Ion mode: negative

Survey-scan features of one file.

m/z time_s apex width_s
1086.810 849 3.4e4 14
706.639 849 3.1e4 69
908.648 849 2.7e4 60
727.548 849 2.2e4 55
769.615 849 1.9e4 37
564.538 849 1.5e4 58
807.595 849 1.3e4 20
631.589 849 1.2e4 39
784.490 851 1.1e5 9
1043.817 851 9.2e4 10
676.664 851 8.6e4 9
1010.822 851 6.8e4 10
759.482 851 6.5e4 12
743.598 851 5.2e4 39
736.686 851 4.3e4 9
742.588 851 4.2e4 22
915.720 851 3.5e4 10
772.598 851 3.4e4 32
802.668 851 3.4e4 10
745.580 851 2.1e4 49
381.375 851 2.0e4 14
984.801 851 2.0e4 15
1160.832 851 2.0e4 8
1140.805 851 1.5e4 7
1198.849 851 1.4e4 7
821.615 851 1.1e4 35
397.369 851 1.1e4 54
1108.859 852 1.8e5 10
772.490 852 1.5e5 10
747.483 852 1.3e5 10
1132.877 852 8.0e4 15
710.474 852 3.1e4 10
722.474 852 2.7e4 12
913.743 852 2.4e4 13
853.715 852 2.1e4 8
724.577 852 2.1e4 22
1186.844 852 1.8e4 7
1173.337 852 1.2e4 12
946.509 852 1.0e4 7
887.723 854 1.6e5 8
